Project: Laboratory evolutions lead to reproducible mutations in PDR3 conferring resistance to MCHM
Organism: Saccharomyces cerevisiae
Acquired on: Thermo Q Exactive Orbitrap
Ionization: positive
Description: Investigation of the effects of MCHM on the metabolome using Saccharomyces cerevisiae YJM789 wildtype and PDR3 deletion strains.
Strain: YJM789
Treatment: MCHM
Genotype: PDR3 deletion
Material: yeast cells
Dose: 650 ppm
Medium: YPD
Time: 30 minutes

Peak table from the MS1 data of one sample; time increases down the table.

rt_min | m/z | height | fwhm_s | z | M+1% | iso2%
2.99 | 607.774 | 1.6e6 | 3 | 2 | 55 | -
2.99 | 91.505 | 9.4e5 | 10 | - | - | -
2.99 | 423.702 | 6.7e5 | 3 | 2 | 37 | -
2.99 | 330.669 | 5.7e5 | 3 | - | - | -
2.99 | 423.491 | 4.7e5 | 3 | - | - | -
2.99 | 298.520 | 3.8e5 | 3 | - | - | -
2.99 | 569.275 | 3.2e5 | 3 | - | - | -
2.99 | 343.170 | 2.6e5 | 4 | - | - | -
2.99 | 474.699 | 2.5e5 | 3 | - | - | -
2.99 | 215.980 | 1.9e5 | 7 | - | - | -
2.99 | 155.082 | 1.4e5 | 4 | - | - | -
3.01 | 544.747 | 1.7e6 | 3 | 2 | 52 | -
3.01 | 459.712 | 1.1e6 | 4 | 2 | 42 | -
3.01 | 381.473 | 4.6e5 | 3 | - | - | -
3.01 | 330.775 | 4.3e5 | 5 | - | - | -
3.01 | 193.930 | 3.0e5 | 22 | - | - | -
3.01 | 424.704 | 3.0e5 | 3 | - | - | -
3.01 | 114.965 | 1.3e5 | 4 | - | - | -
3.02 | 500.912 | 1.6e6 | 3 | 3 | 67 | -
3.02 | 133.530 | 1.1e6 | 9 | - | - | -
3.02 | 61.049 | 1.6e5 | 6 | - | - | -
3.02 | 275.258 | 1.1e5 | 5 | - | - | -
3.03 | 256.645 | 6.8e5 | 4 | - | - | -
3.03 | 605.218 | 4.3e5 | 3 | 3 | 88 | -
3.03 | 454.414 | 2.8e5 | 4 | - | - | -
3.03 | 209.946 | 2.6e5 | 18 | - | - | -
3.03 | 159.009 | 2.0e5 | 7 | - | - | -
3.03 | 242.983 | 1.6e5 | 10 | - | - | -
3.03 | 97.065 | 1.1e5 | 5 | - | - | -
3.05 | 549.247 | 1.1e6 | 3 | 3 | 83 | -
3.05 | 545.738 | 3.6e5 | 7 | 2 | 76 | -
3.05 | 254.817 | 3.2e5 | 3 | - | - | -
3.05 | 364.342 | 1.6e5 | 19 | - | - | -
3.05 | 256.176 | 1.3e5 | 4 | - | - | -
3.06 | 405.727 | 1.4e6 | 3 | 2 | 30 | -
3.06 | 104.071 | 1.4e5 | 6 | - | - | -
3.06 | 151.097 | 1.4e5 | 6 | - | - | -
3.07 | 133.033 | 2.0e6 | 4 | - | - | -
3.07 | 395.855 | 1.1e6 | 3 | 3 | 65 | -
3.07 | 89.009 | 9.3e5 | 3 | - | - | -
3.07 | 123.081 | 1.9e5 | 10 | - | - | -
3.09 | 491.547 | 1.6e6 | 3 | 3 | 60 | -
3.09 | 98.014 | 8.5e5 | 3 | - | - | -
3.09 | 396.236 | 1.6e5 | 3 | - | - | -
3.09 | 118.123 | 1.4e5 | 15 | - | - | -
3.10 | 100.511 | 2.4e6 | 4 | - | - | -
3.10 | 91.007 | 2.3e6 | 3 | - | - | -
3.10 | 112.519 | 2.2e6 | 6 | - | - | -
3.10 | 73.532 | 2.2e6 | 3 | - | - | -
3.10 | 140.996 | 1.8e6 | 4 | - | - | -
3.10 | 198.018 | 1.6e6 | 5 | - | - | -
3.10 | 157.989 | 1.5e6 | 3 | - | - | -
3.10 | 69.994 | 1.4e6 | 3 | - | - | -
3.10 | 143.959 | 1.3e6 | 4 | - | - | -
3.10 | 132.032 | 1.3e6 | 5 | - | - | -
3.10 | 91.009 | 1.2e6 | 4 | - | - | -
3.10 | 92.504 | 1.2e6 | 4 | - | - | -
3.10 | 236.957 | 1.1e6 | 5 | - | - | -
3.10 | 207.018 | 1.1e6 | 5 | - | - | -
3.10 | 134.530 | 1.0e6 | 5 | - | - | -
3.10 | 410.522 | 8.1e5 | 3 | 3 | 72 | -
3.10 | 199.016 | 7.6e5 | 3 | - | - | -
3.10 | 113.519 | 7.6e5 | 5 | - | - | -
3.10 | 142.991 | 7.4e5 | 4 | - | - | -
3.10 | 117.960 | 7.3e5 | 4 | - | - | -
3.10 | 70.992 | 7.0e5 | 4 | - | - | -
3.10 | 83.059 | 6.7e5 | 24 | - | - | -
3.10 | 143.981 | 6.5e5 | 4 | - | - | -
3.10 | 160.984 | 6.3e5 | 5 | - | - | -
3.10 | 98.962 | 6.0e5 | 4 | - | - | -
3.10 | 227.010 | 5.8e5 | 3 | - | - | -
3.10 | 277.974 | 5.8e5 | 5 | - | - | -
3.10 | 501.578 | 5.4e5 | 6 | 3 | 135 | -
3.10 | 200.013 | 5.2e5 | 5 | - | - | -
3.10 | 108.518 | 5.0e5 | 4 | - | - | -
3.10 | 92.007 | 4.9e5 | 4 | - | - | -
3.10 | 144.957 | 4.8e5 | 3 | - | - | -
3.10 | 238.953 | 4.8e5 | 5 | - | - | -
3.10 | 134.032 | 4.5e5 | 4 | - | - | -
3.10 | 236.948 | 4.5e5 | 5 | - | - | -
3.10 | 230.005 | 4.3e5 | 6 | - | - | -
3.10 | 187.981 | 3.9e5 | 5 | - | - | -
3.10 | 120.524 | 3.8e5 | 5 | - | - | -
3.10 | 184.018 | 3.8e5 | 4 | - | - | -
3.10 | 101.509 | 3.4e5 | 4 | - | - | -
3.10 | 209.013 | 3.3e5 | 4 | - | - | -
3.10 | 139.496 | 3.3e5 | 5 | - | - | -
3.10 | 92.005 | 3.1e5 | 3 | - | - | -
3.10 | 203.992 | 3.0e5 | 4 | - | - | -
3.10 | 331.914 | 2.9e5 | 4 | - | - | -
3.10 | 120.528 | 2.5e5 | 6 | - | - | -
3.10 | 279.970 | 2.4e5 | 4 | - | - | -
3.10 | 98.516 | 1.8e5 | 8 | - | - | -
3.10 | 269.661 | 1.7e5 | 3 | - | - | -
3.10 | 215.984 | 1.5e5 | 4 | - | - | -
3.11 | 98.014 | 1.9e6 | 4 | - | - | -
3.11 | 153.994 | 1.8e6 | 6 | 1 | 18 | 80
3.11 | 89.009 | 1.5e6 | 4 | - | - | -
3.11 | 121.024 | 9.3e5 | 4 | - | - | -
3.11 | 182.022 | 9.1e5 | 5 | - | - | -
3.11 | 152.047 | 5.6e5 | 6 | - | - | -
3.11 | 145.955 | 5.4e5 | 4 | - | - | -
3.11 | 130.035 | 4.8e5 | 9 | - | - | -
3.11 | 302.921 | 4.3e5 | 5 | - | - | -
3.11 | 262.153 | 4.2e5 | 3 | - | - | -
3.11 | 112.967 | 4.2e5 | 8 | - | - | -
3.11 | 159.969 | 4.2e5 | 8 | - | - | -
3.11 | 140.962 | 4.1e5 | 6 | - | - | -
3.11 | 169.484 | 4.0e5 | 5 | - | - | -
3.11 | 125.973 | 3.2e5 | 3 | - | - | -
3.11 | 207.477 | 3.1e5 | 8 | - | - | -
3.11 | 195.020 | 2.9e5 | 6 | - | - | -
3.11 | 306.892 | 2.6e5 | 3 | - | - | -
3.11 | 108.023 | 1.9e5 | 11 | - | - | -
3.11 | 319.284 | 1.5e5 | 11 | - | - | -
3.11 | 63.045 | 1.3e5 | 14 | - | - | -
3.13 | 328.916 | 2.3e6 | 6 | 1 | 16 | 57
3.13 | 99.014 | 2.0e6 | 10 | - | - | -
3.13 | 138.996 | 1.7e6 | 22 | - | - | -
3.13 | 90.009 | 1.6e6 | 22 | - | - | -
3.13 | 287.889 | 8.9e5 | 6 | - | - | -
3.13 | 99.010 | 7.7e5 | 10 | - | - | -
3.13 | 74.531 | 7.6e5 | 2 | - | - | -
3.13 | 129.959 | 7.0e5 | 8 | - | - | -
3.13 | 257.465 | 6.8e5 | 5 | 3 | 43 | -
3.13 | 97.969 | 5.2e5 | 9 | - | - | -
3.13 | 332.911 | 4.2e5 | 5 | - | - | -
3.13 | 111.969 | 4.2e5 | 22 | - | - | -
3.13 | 294.148 | 4.2e5 | 3 | - | - | -
3.13 | 137.988 | 3.7e5 | 10 | - | - | -
3.13 | 248.148 | 3.7e5 | 6 | - | - | -
3.13 | 197.021 | 3.6e5 | 9 | - | - | -
3.13 | 160.965 | 3.6e5 | 10 | - | - | -
3.13 | 194.022 | 3.6e5 | 24 | - | - | -
3.13 | 185.964 | 3.5e5 | 8 | - | - | -
3.13 | 72.938 | 3.4e5 | 9 | - | - | -
3.13 | 96.961 | 3.4e5 | 20 | - | - | -
3.13 | 119.025 | 3.2e5 | 6 | - | - | -
3.13 | 326.920 | 3.2e5 | 7 | - | - | -
3.13 | 327.919 | 3.1e5 | 5 | - | - | -
3.13 | 147.971 | 2.9e5 | 19 | - | - | -
3.13 | 385.693 | 2.5e5 | 4 | - | - | -
3.13 | 223.015 | 2.4e5 | 5 | - | - | -
3.13 | 199.996 | 2.2e5 | 18 | - | - | -
3.13 | 243.102 | 2.1e5 | 73 | - | - | -
3.13 | 380.337 | 1.7e5 | 22 | - | - | -
3.13 | 128.082 | 1.6e5 | 21 | - | - | -
3.13 | 239.149 | 1.5e5 | 10 | - | - | -
3.14 | 68.994 | 2.4e6 | 7 | - | - | -
3.14 | 169.978 | 2.2e6 | 66 | - | - | -
3.14 | 152.036 | 1.7e6 | 4 | - | - | -
3.14 | 170.041 | 1.5e6 | 4 | - | - | -
3.14 | 88.510 | 1.5e6 | 7 | - | - | -
3.14 | 97.515 | 1.5e6 | 9 | - | - | -
3.14 | 124.041 | 1.4e6 | 4 | - | - | -
3.14 | 95.546 | 1.3e6 | 4 | - | - | -
3.14 | 141.051 | 1.2e6 | 4 | - | - | -
3.14 | 296.966 | 1.2e6 | 4 | - | - | -
3.14 | 115.558 | 1.2e6 | 4 | - | - | -
3.14 | 77.999 | 1.1e6 | 9 | - | - | -
3.14 | 82.014 | 8.9e5 | 4 | - | - | -
3.14 | 103.051 | 7.2e5 | 4 | - | - | -
3.14 | 83.537 | 7.1e5 | 4 | - | - | -
3.14 | 92.041 | 6.8e5 | 4 | - | - | -
3.14 | 99.013 | 6.6e5 | 11 | - | - | -
3.14 | 83.038 | 6.5e5 | 4 | - | - | -
3.14 | 169.046 | 5.9e5 | 4 | - | - | -
3.14 | 168.484 | 5.2e5 | 6 | - | - | -
3.14 | 170.985 | 5.0e5 | 9 | - | - | -
3.14 | 203.007 | 5.0e5 | 5 | - | - | -
3.14 | 147.072 | 4.8e5 | 4 | - | - | -
3.14 | 243.018 | 4.5e5 | 10 | - | - | -
3.14 | 157.006 | 3.9e5 | 8 | - | - | -
3.14 | 139.963 | 3.6e5 | 22 | - | - | -
3.14 | 299.913 | 2.9e5 | 18 | - | - | -
3.14 | 197.013 | 2.9e5 | 20 | - | - | -
3.14 | 176.972 | 2.8e5 | 51 | - | - | -
3.14 | 276.897 | 2.6e5 | 8 | - | - | -
3.14 | 83.040 | 2.6e5 | 6 | - | - | -
3.14 | 391.284 | 2.6e5 | 82 | - | - | -
3.14 | 264.967 | 2.5e5 | 22 | - | - | -
3.14 | 414.214 | 2.5e5 | 6 | - | - | -
3.14 | 247.943 | 2.4e5 | 6 | - | - | -
3.14 | 386.194 | 2.3e5 | 7 | - | - | -
3.14 | 471.904 | 2.3e5 | 5 | - | - | -
3.14 | 298.964 | 2.0e5 | 5 | - | - | -
3.14 | 285.457 | 1.7e5 | 10 | - | - | -
3.14 | 243.027 | 1.5e5 | 6 | - | - | -
3.15 | 415.854 | 1.4e6 | 4 | 3 | 53 | -
3.15 | 555.595 | 7.7e5 | 4 | 3 | 84 | -
3.15 | 74.033 | 7.7e5 | 5 | - | - | -
3.15 | 122.521 | 6.5e5 | 4 | - | - | -
3.15 | 53.019 | 6.4e5 | 4 | - | - | -
3.15 | 104.547 | 6.3e5 | 6 | - | - | -
3.15 | 94.049 | 5.7e5 | 3 | - | - | -
3.15 | 255.939 | 4.7e5 | 4 | - | - | -
3.15 | 175.492 | 3.4e5 | 10 | - | - | -
3.15 | 222.017 | 2.9e5 | 21 | - | - | -
3.15 | 153.501 | 2.9e5 | 10 | - | - | -
3.15 | 83.035 | 2.8e5 | 3 | - | - | -
3.15 | 119.014 | 2.8e5 | 20 | - | - | -
3.15 | 211.068 | 2.6e5 | 3 | - | - | -
3.15 | 272.942 | 2.1e5 | 4 | - | - | -
3.17 | 133.033 | 6.2e5 | 5 | - | - | -
3.17 | 115.059 | 6.1e5 | 6 | - | - | -
3.17 | 304.892 | 3.7e5 | 8 | - | - | -
3.17 | 111.056 | 1.6e5 | 4 | - | - | -
3.18 | 190.112 | 7.3e5 | 5 | - | - | -
3.18 | 524.882 | 4.2e5 | 3 | - | - | -
3.18 | 114.518 | 3.9e5 | 13 | - | - | -
3.18 | 336.910 | 2.8e5 | 6 | - | - | -
3.19 | 194.975 | 2.3e6 | 5 | - | - | -
3.19 | 195.994 | 2.3e6 | 30 | - | - | -
3.19 | 116.015 | 2.2e6 | 5 | - | - | -
3.19 | 103.508 | 1.8e6 | 4 | - | - | -
3.19 | 93.505 | 1.2e6 | 5 | - | - | -
3.19 | 104.508 | 1.1e6 | 4 | - | - | -
3.19 | 130.522 | 1.1e6 | 14 | - | - | -
3.19 | 156.593 | 9.0e5 | 5 | - | - | -
3.19 | 94.503 | 7.6e5 | 5 | - | - | -
3.19 | 249.458 | 7.6e5 | 3 | - | - | -
3.19 | 251.167 | 6.9e5 | 5 | - | - | -
3.19 | 149.953 | 6.5e5 | 4 | - | - | -
3.19 | 162.985 | 5.1e5 | 6 | - | - | -
3.19 | 408.543 | 5.0e5 | 4 | - | - | -
3.19 | 215.803 | 4.0e5 | 3 | - | - | -
3.19 | 237.020 | 3.4e5 | 11 | - | - | -
3.19 | 115.517 | 3.4e5 | 3 | - | - | -
3.19 | 209.986 | 3.2e5 | 3 | - | - | -
3.19 | 151.950 | 3.1e5 | 3 | - | - | -
3.19 | 164.982 | 3.0e5 | 3 | - | - | -
3.19 | 167.780 | 2.7e5 | 3 | - | - | -
3.19 | 317.507 | 2.7e5 | 6 | - | - | -
3.19 | 235.640 | 2.4e5 | 3 | - | - | -
3.19 | 153.949 | 2.3e5 | 3 | - | - | -
3.19 | 83.050 | 2.1e5 | 19 | - | - | -
3.21 | 144.982 | 2.5e6 | 21 | - | - | -
3.21 | 142.590 | 2.0e6 | 5 | - | - | -
3.21 | 146.981 | 1.1e6 | 16 | - | - | -
3.21 | 192.124 | 4.8e5 | 4 | - | - | -
3.21 | 95.502 | 4.2e5 | 5 | - | - | -
3.21 | 499.267 | 3.6e5 | 4 | - | - | -
3.21 | 244.184 | 2.8e5 | 4 | - | - | -
3.21 | 247.130 | 2.7e5 | 6 | - | - | -
3.21 | 168.445 | 2.2e5 | 3 | - | - | -
3.21 | 474.920 | 2.0e5 | 3 | - | - | -
3.21 | 129.103 | 1.7e5 | 6 | - | - | -
3.22 | 208.653 | 1.1e6 | 6 | 2 | 30 | -
3.22 | 194.650 | 9.5e5 | 6 | - | - | -
3.22 | 280.812 | 8.3e5 | 4 | 3 | 34 | -
3.22 | 199.132 | 8.3e5 | 6 | - | - | -
3.22 | 149.110 | 5.4e5 | 4 | - | - | -
3.22 | 223.161 | 4.8e5 | 4 | - | - | -
3.22 | 252.163 | 3.0e5 | 4 | - | - | -
3.22 | 213.135 | 2.9e5 | 11 | - | - | -
3.22 | 222.656 | 2.8e5 | 6 | - | - | -
3.22 | 196.994 | 2.5e5 | 25 | - | - | -
3.22 | 154.967 | 2.0e5 | 12 | - | - | -
3.23 | 91.024 | 1.5e6 | 4 | - | - | -
3.23 | 279.165 | 1.0e6 | 5 | 3 | 32 | -
3.23 | 259.171 | 4.5e5 | 7 | - | - | -
3.23 | 453.233 | 3.7e5 | 3 | - | - | -
3.23 | 490.580 | 3.5e5 | 6 | 3 | 104 | -
3.23 | 130.102 | 2.5e5 | 5 | - | - | -
3.23 | 139.438 | 2.3e5 | 5 | - | - | -
3.23 | 177.977 | 2.2e5 | 9 | - | - | -
3.23 | 273.174 | 2.2e5 | 4 | - | - | -
3.23 | 182.452 | 2.1e5 | 5 | - | - | -
3.23 | 178.991 | 2.0e5 | 22 | - | - | -
3.25 | 83.518 | 1.0e6 | 3 | - | - | -
3.25 | 430.433 | 8.5e5 | 3 | - | - | -
3.25 | 154.486 | 7.6e5 | 8 | - | - | -
3.25 | 430.684 | 7.0e5 | 3 | - | - | -
3.25 | 103.035 | 5.4e5 | 8 | - | - | -
3.25 | 173.117 | 5.0e5 | 7 | - | - | -
3.25 | 573.576 | 4.5e5 | 4 | - | - | -
3.25 | 125.535 | 4.2e5 | 10 | - | - | -
3.25 | 200.985 | 4.1e5 | 6 | - | - | -
3.25 | 171.553 | 3.0e5 | 10 | - | - | -
3.25 | 158.453 | 2.8e5 | 6 | - | - | -
3.25 | 146.519 | 2.7e5 | 11 | - | - | -
3.25 | 280.993 | 2.5e5 | 6 | - | - | -
3.25 | 159.024 | 2.3e5 | 6 | - | - | -
3.25 | 143.778 | 2.2e5 | 6 | - | - | -
3.25 | 145.986 | 1.6e5 | 6 | - | - | -
3.26 | 82.023 | 2.5e6 | 5 | - | - | -
3.26 | 255.944 | 2.2e6 | 6 | - | - | -
3.26 | 70.013 | 2.0e6 | 9 | - | - | -
3.26 | 312.943 | 2.0e6 | 8 | - | - | -
3.26 | 123.046 | 2.0e6 | 6 | - | - | -
3.26 | 120.542 | 1.4e6 | 6 | - | - | -
3.26 | 84.960 | 1.2e6 | 8 | - | - | -
3.26 | 146.500 | 1.2e6 | 6 | - | - | -
3.26 | 271.917 | 1.1e6 | 10 | - | - | -
3.26 | 121.040 | 8.7e5 | 5 | - | - | -
3.26 | 106.029 | 8.1e5 | 8 | - | - | -
3.26 | 143.061 | 8.1e5 | 9 | - | - | -
3.26 | 169.991 | 7.9e5 | 6 | - | - | -
3.26 | 190.505 | 7.4e5 | 8 | - | - | -
3.26 | 123.546 | 6.8e5 | 11 | - | - | -
3.26 | 79.019 | 6.8e5 | 8 | - | - | -
3.26 | 113.534 | 6.5e5 | 10 | - | - | -
3.26 | 144.992 | 5.9e5 | 10 | - | - | -
3.26 | 82.020 | 5.7e5 | 7 | - | - | -
3.26 | 260.925 | 5.5e5 | 9 | - | - | -
3.26 | 70.511 | 4.9e5 | 8 | - | - | -
3.26 | 120.045 | 4.4e5 | 6 | - | - | -
3.26 | 260.011 | 4.3e5 | 15 | - | - | -
3.26 | 56.966 | 4.2e5 | 10 | - | - | -
3.26 | 154.005 | 4.2e5 | 8 | - | - | -
3.26 | 109.042 | 3.9e5 | 5 | - | - | -
3.26 | 237.176 | 3.8e5 | 5 | - | - | -
3.26 | 376.532 | 3.5e5 | 4 | - | - | -
3.26 | 457.238 | 3.4e5 | 4 | - | - | -
3.26 | 125.046 | 3.2e5 | 9 | - | - | -
3.26 | 248.995 | 3.2e5 | 27 | - | - | -
3.26 | 191.089 | 3.1e5 | 6 | - | - | -
3.26 | 186.792 | 2.9e5 | 5 | - | - | -
3.26 | 340.833 | 2.8e5 | 3 | - | - | -
3.26 | 260.675 | 2.7e5 | 6 | - | - | -
3.26 | 170.575 | 2.7e5 | 14 | - | - | -
3.26 | 231.971 | 2.7e5 | 8 | - | - | -
3.26 | 123.548 | 2.5e5 | 6 | - | - | -
3.26 | 100.531 | 2.5e5 | 6 | - | - | -
3.26 | 181.040 | 2.4e5 | 8 | - | - | -
3.26 | 61.510 | 2.4e5 | 5 | - | - | -
3.26 | 266.938 | 2.3e5 | 9 | - | - | -
3.26 | 348.933 | 2.3e5 | 5 | - | - | -
3.26 | 105.493 | 2.2e5 | 5 | - | - | -
3.26 | 79.516 | 2.1e5 | 11 | - | - | -
3.26 | 189.980 | 2.0e5 | 29 | - | - | -
3.26 | 172.485 | 2.0e5 | 7 | - | - | -
3.27 | 218.985 | 2.5e6 | 17 | - | - | -
3.27 | 103.032 | 2.4e6 | 8 | - | - | -
3.27 | 185.024 | 2.1e6 | 6 | - | - | -
3.27 | 112.039 | 2.0e6 | 9 | - | - | -
3.27 | 155.505 | 2.0e6 | 6 | 2 | 10 | -
3.27 | 130.509 | 1.9e6 | 17 | - | - | -
3.27 | 171.006 | 1.7e6 | 8 | - | - | -
3.27 | 91.028 | 1.7e6 | 8 | - | - | -
3.27 | 227.045 | 1.0e6 | 10 | - | - | -
3.27 | 151.023 | 8.5e5 | 18 | - | - | -
3.27 | 145.515 | 8.3e5 | 22 | - | - | -
3.27 | 143.997 | 8.1e5 | 7 | - | - | -
3.27 | 163.491 | 8.1e5 | 7 | - | - | -
3.27 | 240.162 | 6.7e5 | 10 | 2 | 29 | -
3.27 | 157.029 | 6.7e5 | 7 | - | - | -
3.27 | 288.920 | 6.5e5 | 10 | - | - | -
3.27 | 192.999 | 6.4e5 | 9 | - | - | -
3.27 | 92.523 | 6.3e5 | 8 | - | - | -
3.27 | 384.537 | 6.2e5 | 6 | 3 | 66 | -
3.27 | 226.146 | 6.2e5 | 8 | - | - | -
3.27 | 167.515 | 6.0e5 | 6 | - | - | -
3.27 | 143.011 | 5.8e5 | 8 | - | - | -
3.27 | 132.552 | 5.4e5 | 8 | - | - | -
3.27 | 336.155 | 5.2e5 | 4 | - | - | -
3.27 | 112.036 | 5.1e5 | 8 | - | - | -
3.27 | 178.997 | 4.9e5 | 7 | - | - | -
3.27 | 273.955 | 4.6e5 | 5 | - | - | -
3.27 | 177.091 | 4.3e5 | 10 | - | - | -
3.27 | 193.974 | 4.2e5 | 44 | - | - | -
3.27 | 198.491 | 4.0e5 | 9 | - | - | -
3.27 | 167.506 | 4.0e5 | 8 | - | - | -
3.27 | 126.542 | 3.8e5 | 6 | - | - | -
3.27 | 151.039 | 3.7e5 | 8 | - | - | -
3.27 | 176.516 | 3.6e5 | 6 | - | - | -
3.27 | 214.918 | 3.4e5 | 3 | - | - | -
3.27 | 177.958 | 3.3e5 | 11 | - | - | -
3.27 | 576.302 | 3.2e5 | 3 | 2 | 63 | -
3.27 | 201.645 | 3.2e5 | 7 | - | - | -
3.27 | 211.479 | 3.1e5 | 3 | - | - | -
3.27 | 385.902 | 3.1e5 | 3 | - | - | -
3.27 | 109.532 | 2.8e5 | 6 | - | - | -
3.27 | 116.002 | 2.7e5 | 7 | - | - | -
3.27 | 203.223 | 2.6e5 | 15 | - | - | -
3.27 | 129.979 | 2.5e5 | 6 | - | - | -
3.27 | 154.013 | 2.5e5 | 3 | - | - | -
3.27 | 225.030 | 2.4e5 | 13 | - | - | -
3.27 | 246.659 | 2.3e5 | 9 | - | - | -
3.27 | 354.716 | 2.1e5 | 4 | - | - | -
3.27 | 187.526 | 2.0e5 | 6 | - | - | -
3.27 | 113.538 | 2.0e5 | 9 | - | - | -
3.29 | 260.002 | 1.1e6 | 42 | - | - | -
3.29 | 436.715 | 9.8e5 | 4 | 2 | 43 | -
3.29 | 304.128 | 7.3e5 | 5 | - | - | -
3.29 | 191.022 | 5.2e5 | 18 | - | - | -
3.29 | 168.010 | 4.7e5 | 7 | - | - | -
3.29 | 103.533 | 4.6e5 | 9 | - | - | -
3.29 | 109.035 | 3.5e5 | 7 | - | - | -
3.29 | 184.003 | 3.3e5 | 10 | - | - | -
3.29 | 495.912 | 3.2e5 | 6 | 3 | 84 | -
3.29 | 106.992 | 2.5e5 | 7 | - | - | -
3.29 | 199.510 | 2.3e5 | 6 | - | - | -
3.29 | 171.101 | 2.2e5 | 3 | - | - | -
3.29 | 340.011 | 1.9e5 | 11 | - | - | -
3.29 | 322.804 | 1.8e5 | 3 | - | - | -
3.29 | 65.020 | 1.8e5 | 65 | - | - | -
3.30 | 102.019 | 4.7e5 | 12 | - | - | -
3.30 | 118.047 | 4.5e5 | 9 | - | - | -
3.30 | 102.049 | 4.5e5 | 10 | - | - | -
